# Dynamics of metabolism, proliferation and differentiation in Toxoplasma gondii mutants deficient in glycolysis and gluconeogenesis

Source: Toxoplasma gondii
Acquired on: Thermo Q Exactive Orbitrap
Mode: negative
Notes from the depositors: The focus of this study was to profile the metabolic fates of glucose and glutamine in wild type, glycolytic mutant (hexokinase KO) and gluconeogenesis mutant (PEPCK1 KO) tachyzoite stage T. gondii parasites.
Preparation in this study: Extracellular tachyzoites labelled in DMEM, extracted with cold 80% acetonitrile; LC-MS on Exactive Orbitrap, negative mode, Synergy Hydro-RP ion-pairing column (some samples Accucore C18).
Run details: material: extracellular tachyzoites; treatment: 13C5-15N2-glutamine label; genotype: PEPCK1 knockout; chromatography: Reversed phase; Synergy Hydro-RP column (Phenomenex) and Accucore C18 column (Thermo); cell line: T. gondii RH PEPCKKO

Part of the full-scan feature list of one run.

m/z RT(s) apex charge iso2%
206.972 58 3.7e5 - -
424.911 58 9.0e5 1 13
408.933 58 7.8e5 1 23
440.888 58 4.8e5 - -
226.965 58 5.7e6 1 13
242.943 58 2.6e6 1 -
492.898 58 6.9e5 1 13
560.886 58 5.6e5 1 -
476.921 58 4.5e5 1 18
508.875 58 3.8e5 - -
294.953 58 3.6e6 1 14
310.931 58 1.8e6 1 -
628.873 58 3.7e5 - -
362.940 59 4.1e6 1 13
378.918 59 1.9e6 1 -
430.928 59 1.3e6 1 15
566.903 59 6.0e5 1 20
309.079 59 4.0e5 - -
588.897 59 1.4e6 1 -
446.905 59 1.3e6 1 -
514.892 59 1.2e6 1 -
498.916 59 9.1e5 1 13
241.091 59 9.0e5 1 -
582.880 59 8.9e5 1 -
650.867 59 7.2e5 - -
656.884 59 7.2e5 - -
634.890 59 5.1e5 1 -
571.012 59 5.0e5 - -
487.047 59 4.9e5 1 -
724.872 59 4.7e5 - -
555.034 59 4.5e5 1 -
706.986 59 4.5e5 - -
503.025 59 4.4e5 - -
718.854 59 4.3e5 - -
435.037 59 4.1e5 - -
419.059 59 4.0e5 1 14
112.984 59 1.4e7 1 1
248.960 59 6.7e6 1 2
316.947 59 6.2e6 1 2
384.935 59 4.1e6 1 -
180.972 59 3.7e6 1 -
452.922 59 3.0e6 1 -
509.041 59 2.4e6 1 -
520.910 59 1.9e6 1 -
577.028 59 1.5e6 1 -
645.016 59 1.0e6 1 8
713.003 59 9.2e5 1 7
332.921 59 7.0e5 - -
400.909 59 6.6e5 - -
468.896 59 6.2e5 - -
780.990 59 5.7e5 1 -
536.884 59 5.0e5 - -
186.928 59 4.8e5 - -
604.871 59 4.5e5 - -
848.977 59 4.0e5 - -
525.015 59 3.8e5 - -
264.934 59 3.8e5 - -
441.053 59 4.1e6 1 3
254.916 59 5.5e5 - -
457.027 59 4.4e5 - -
701.134 59 4.2e5 1 -
373.066 60 6.5e6 1 3
442.894 60 9.3e5 - -
510.881 60 6.1e5 - -
389.040 60 5.7e5 - -
702.974 60 4.5e5 - -
578.868 60 4.5e5 - -
306.919 60 2.4e6 1 31
431.024 60 2.1e6 1 36
499.012 60 1.5e6 1 35
374.906 60 1.5e6 - -
173.103 60 1.4e6 1 -
566.999 60 7.9e5 - -
634.987 60 5.9e5 - -
500.853 60 4.4e5 - -
352.912 60 4.1e5 - -
376.903 60 4.0e5 - -
238.931 60 1.9e6 - -
240.928 60 7.4e5 - -
164.926 60 5.9e5 - -
432.865 60 5.1e5 - -
556.971 60 4.9e5 - -
434.862 60 3.9e5 - -
296.890 61 1.5e6 - -
170.943 61 1.2e6 - -
364.877 61 8.5e5 - -
488.983 61 7.6e5 - -
148.948 61 5.9e5 - -
164.956 61 5.4e5 - -
216.936 61 4.7e5 - -
366.874 61 4.6e5 - -
288.047 61 3.8e5 - -
490.980 61 4.8e5 - -
363.037 61 2.8e6 1 37
546.942 61 4.7e5 - -
548.939 61 3.7e5 - -
422.836 61 3.7e5 - -
237.091 61 1.1e8 1 -
305.078 61 3.7e7 1 4
565.159 61 3.1e6 1 9
321.052 61 2.4e6 1 -
499.166 61 1.4e6 - -
137.039 61 1.1e6 - -
633.147 61 9.1e5 - -
581.133 61 8.1e5 1 17
354.848 61 6.4e5 - -
356.845 61 6.2e5 - -
757.252 61 6.0e5 1 19
825.239 61 5.5e5 1 -
240.090 61 3.9e5 - -
649.120 61 3.9e5 - -
104.952 62 1.9e6 - -
298.887 62 1.0e6 - -
478.954 62 7.8e5 - -
346.817 62 7.3e5 - -
290.855 62 6.1e5 - -
336.788 62 5.0e5 - -
162.911 62 4.9e5 - -
414.804 62 3.8e5 - -
102.955 62 4.6e6 - -
278.829 62 1.8e6 - -
228.902 62 1.6e6 - -
286.861 62 1.5e6 - -
288.858 62 1.5e6 - -
230.899 62 1.1e6 - -
218.873 62 1.1e6 - -
160.914 62 8.0e5 - -
294.803 62 5.7e5 - -
302.835 62 4.7e5 - -
172.940 62 4.5e5 - -
118.929 62 3.7e5 - -
280.826 62 9.1e5 - -
514.149 62 7.8e5 - -
111.946 62 5.5e5 - -
136.006 62 4.5e5 - -
311.024 62 1.1e6 1 42
480.951 62 7.8e5 1 -
344.819 62 6.2e5 - -
304.832 62 4.9e5 - -
292.806 62 4.3e5 - -
220.059 63 3.2e6 - -
276.832 63 1.4e6 - -
220.870 63 1.0e6 - -
278.018 63 6.7e5 - -
480.141 63 4.9e5 - -
242.028 63 4.3e5 - -
108.901 63 4.1e5 - -
364.115 63 3.7e5 - -
497.172 63 1.8e7 1 -
239.086 63 4.8e6 - -
513.146 63 3.7e6 - -
239.095 63 7.4e5 - -
515.142 63 5.3e5 1 -
220.046 63 5.8e5 - -
379.011 63 3.7e5 - -
412.153 63 3.0e6 1 -
378.131 63 3.0e6 1 4
118.050 63 1.9e6 - -
186.037 63 1.8e6 - -
420.996 63 1.8e6 - -
266.088 63 9.0e5 - -
368.982 63 5.6e5 - -
371.124 63 5.3e5 - -
436.969 63 4.0e5 - -
176.008 63 4.0e5 - -
422.993 64 1.2e6 - -
174.040 64 5.1e5 - -
426.941 64 5.0e5 - -
536.913 64 4.2e5 - -
295.050 65 1.9e7 - -
297.046 65 6.9e6 1 3
210.030 65 2.5e6 - -
458.181 65 2.5e6 1 -
154.061 65 2.0e6 1 -
470.922 65 1.4e6 1 53
212.027 65 8.1e5 - -
538.910 65 6.9e5 - -
428.938 65 6.3e5 - -
322.068 65 5.3e5 - -
238.089 65 5.2e5 - -
335.977 65 4.9e5 - -
370.979 65 3.8e5 - -
210.017 65 2.8e6 - -
353.008 65 2.6e6 1 62
232.000 65 1.8e6 - -
410.967 65 1.4e6 - -
412.964 65 1.4e6 1 39
289.958 65 8.4e5 - -
151.068 65 8.4e5 - -
267.990 65 7.8e5 - -
133.026 65 6.0e5 - -
210.841 65 6.0e5 - -
291.956 65 5.0e5 - -
284.774 65 4.9e5 - -
215.032 65 4.1e5 - -
544.855 65 3.7e5 - -
268.800 65 1.7e6 - -
150.885 65 1.1e6 - -
188.048 65 9.3e5 - -
212.014 65 8.2e5 - -
